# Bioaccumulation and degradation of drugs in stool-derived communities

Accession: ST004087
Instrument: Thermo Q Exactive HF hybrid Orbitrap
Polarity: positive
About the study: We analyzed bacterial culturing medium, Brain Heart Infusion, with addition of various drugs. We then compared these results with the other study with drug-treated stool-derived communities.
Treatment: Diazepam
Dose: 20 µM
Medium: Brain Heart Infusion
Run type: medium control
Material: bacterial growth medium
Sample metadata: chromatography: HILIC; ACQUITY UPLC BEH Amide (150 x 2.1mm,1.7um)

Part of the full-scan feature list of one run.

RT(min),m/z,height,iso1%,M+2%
0.80,185.097,4.3e6,-,-
0.80,257.150,2.5e6,12,-
0.80,168.113,1.8e6,-,-
0.80,328.915,1.7e6,12,19
0.80,197.092,1.6e6,16,-
0.80,441.271,1.6e6,18,-
0.80,336.190,1.0e6,-,-
0.80,211.126,1.0e6,-,-
0.80,425.971,8.4e5,-,-
0.80,234.134,7.9e5,-,-
0.80,280.043,7.7e5,-,-
0.80,327.155,7.5e5,-,-
0.80,194.104,7.4e5,-,-
0.80,181.988,6.6e5,-,-
0.80,396.213,6.6e5,-,-
0.80,252.134,6.3e5,-,-
0.80,246.134,5.4e5,-,-
0.80,241.118,4.6e5,-,-
0.80,283.165,4.5e5,-,-
0.80,255.068,4.5e5,-,-
0.80,455.287,4.4e5,-,-
0.80,237.134,3.6e5,-,-
0.80,434.195,3.5e5,-,-
0.81,252.150,1.3e6,-,-
0.81,321.069,9.3e5,-,-
0.81,95.061,5.6e5,-,-
0.81,60.045,3.2e6,-,-
0.81,224.012,7.0e5,-,-
0.81,200.085,4.0e5,-,-
0.82,138.995,2.9e6,-,-
0.82,110.065,2.0e6,-,-
0.82,437.117,1.3e6,29,-
0.82,423.102,1.2e6,14,-
0.82,97.969,1.1e6,-,-
0.82,113.035,9.4e5,-,-
0.82,493.266,9.3e5,32,-
0.82,267.132,6.2e5,-,-
0.82,279.134,5.9e5,-,-
0.82,236.053,4.4e5,-,-
0.82,152.143,4.3e5,-,-
0.82,536.106,3.9e5,-,-
0.82,136.076,3.6e5,-,-
0.82,123.097,3.4e5,-,-
0.83,159.969,1.9e6,-,-
0.83,245.150,1.7e6,-,-
0.83,271.165,1.5e6,19,-
0.83,266.165,1.4e6,23,-
0.83,129.066,9.0e5,-,-
0.83,186.100,5.2e5,-,-
0.83,294.053,5.0e5,-,-
0.83,153.102,4.7e5,-,-
0.83,366.200,4.6e5,-,-
0.83,268.129,3.9e5,-,-
0.83,360.019,3.8e5,-,-
0.83,344.218,2.9e6,18,-
0.83,299.033,1.8e6,-,-
0.83,192.069,1.5e6,-,-
0.83,328.177,7.7e5,-,-
0.83,187.108,7.3e5,-,-
0.83,89.507,6.1e5,-,-
0.83,150.058,5.2e5,-,-
0.83,110.522,4.9e5,-,-
0.83,464.128,4.5e5,-,-
0.83,270.181,4.4e5,-,-
0.83,387.087,4.0e5,-,-
0.83,249.006,3.8e5,-,-
0.83,132.066,3.7e5,-,-
0.83,179.079,3.7e5,-,-
0.83,253.153,3.5e5,-,-
0.83,353.911,3.4e5,-,-
0.84,180.990,1.6e6,-,-
0.84,340.059,9.4e5,-,-
0.84,252.084,4.4e5,-,-
0.84,214.107,4.3e5,-,-
0.84,303.155,3.7e5,-,-
0.85,197.111,2.5e6,-,-
0.85,115.087,1.7e6,-,-
0.85,328.059,1.1e6,-,-
0.85,326.043,1.0e6,-,-
0.85,480.155,8.6e5,27,-
0.85,280.037,8.0e5,-,-
0.85,255.170,7.1e5,-,-
0.85,223.181,6.9e5,-,-
0.85,130.159,6.3e5,-,-
0.85,192.077,6.0e5,-,-
0.85,285.145,5.3e5,-,-
0.85,88.112,4.3e6,-,-
0.85,172.097,1.4e6,-,-
0.85,152.071,1.3e6,-,-
0.85,285.017,1.2e6,-,-
0.85,509.181,1.2e6,25,-
0.85,466.141,1.1e6,-,-
0.86,239.103,4.9e5,-,-
0.86,305.113,4.7e5,-,-
0.86,579.143,3.5e5,-,-
0.87,110.020,4.5e6,-,-
0.87,477.244,1.1e6,26,-
0.87,360.067,4.1e5,-,-
0.88,116.144,1.4e6,-,-
0.88,245.094,1.1e6,-,-
0.88,398.022,1.1e6,-,-
0.88,266.090,8.5e5,-,-
0.88,127.050,7.1e5,-,-
0.88,481.138,6.6e5,-,-
0.88,284.101,6.6e5,-,-
0.88,81.045,4.0e5,-,-
0.88,369.086,4.0e5,-,-
0.88,141.066,3.5e5,-,-
0.88,136.062,4.5e6,7,-
0.88,99.056,3.0e6,-,-
0.88,455.261,1.1e6,20,-
0.88,141.102,1.0e6,-,-
0.88,74.523,9.3e5,-,-
0.88,105.070,9.2e5,-,-
0.88,254.150,8.7e5,-,-
0.88,209.128,8.0e5,-,-
0.88,274.118,6.9e5,-,-
0.88,74.525,6.4e5,-,-
0.88,337.139,5.8e5,-,-
0.88,324.093,3.7e5,-,-
0.88,156.175,3.5e5,-,-
0.89,152.126,3.3e6,-,-
0.89,323.080,1.7e6,-,-
0.89,257.165,1.6e6,16,-
0.89,268.166,1.3e6,-,-
0.89,539.239,8.4e5,-,-
0.89,491.259,7.7e5,-,-
0.89,469.278,7.6e5,-,-
0.89,171.076,3.9e5,-,-
0.89,594.142,3.7e5,-,-
0.89,170.081,2.3e6,-,-
0.89,79.034,1.2e6,-,-
0.89,524.180,1.2e6,30,-
0.89,233.103,9.0e5,-,-
0.89,151.061,8.6e5,-,-
0.89,113.108,6.2e5,-,-
0.90,177.139,1.0e6,-,-
0.91,243.149,4.4e6,-,-
0.91,261.127,4.1e6,13,28
0.91,114.055,3.4e6,-,-
0.91,183.095,3.0e6,-,-
0.91,470.261,1.8e6,27,-
0.91,131.082,1.8e6,-,-
0.91,154.159,6.2e5,-,-
0.91,467.287,3.8e5,-,-
0.91,226.012,3.6e5,-,-
0.91,323.127,3.5e5,-,-
0.92,338.080,2.8e6,15,-
0.92,375.067,6.8e5,-,-
0.92,485.260,4.1e5,-,-
0.92,305.161,3.8e5,-,-
0.92,680.480,3.4e5,-,-
0.92,379.107,9.3e5,-,-
0.92,199.087,7.6e5,-,-
0.92,539.180,5.4e5,-,-
0.92,153.063,3.9e5,-,-
0.92,389.100,3.8e5,-,-
0.93,282.120,2.0e6,12,-
0.93,238.134,1.8e6,-,-
0.93,249.135,1.1e6,-,-
0.93,215.070,9.5e5,-,-
0.93,163.087,8.4e5,-,-
0.93,538.196,6.5e5,-,-
0.93,144.081,5.4e5,-,-
0.93,193.088,4.1e5,-,-
0.94,210.114,1.6e6,-,-
0.94,238.119,9.8e5,-,-
0.94,266.052,5.1e5,-,-
0.94,487.258,4.7e5,-,-
0.94,216.077,4.4e5,-,-
0.94,209.118,4.1e5,-,-
0.94,196.108,3.9e5,-,-
0.94,160.965,3.7e5,-,-
0.94,204.087,3.7e6,10,-
0.94,201.991,1.2e6,-,-
0.94,226.107,3.5e5,-,-
0.95,209.165,1.7e6,-,-
0.95,342.075,9.6e5,-,-
0.95,175.123,5.3e5,-,-
0.95,385.245,3.6e5,-,-
0.96,337.096,5.4e5,-,-
0.96,516.164,5.2e5,-,-
0.96,164.071,5.0e5,-,-
0.96,280.038,4.6e5,-,-
0.96,383.101,3.8e5,-,-
0.96,197.129,2.8e6,-,-
0.96,226.127,1.5e6,-,-
0.96,202.107,8.5e5,-,-
0.96,285.017,7.9e5,-,-
0.96,326.044,6.7e5,-,-
0.96,483.243,5.2e5,-,-
0.97,116.071,3.3e6,9,-
0.97,294.118,3.0e6,11,-
0.97,182.081,2.8e6,13,-
0.97,226.069,2.1e6,-,-
0.97,315.064,1.2e6,-,-
0.97,515.180,9.4e5,22,-
0.97,192.088,7.6e5,-,-
0.97,258.074,7.5e5,-,-
0.97,283.109,7.3e5,-,-
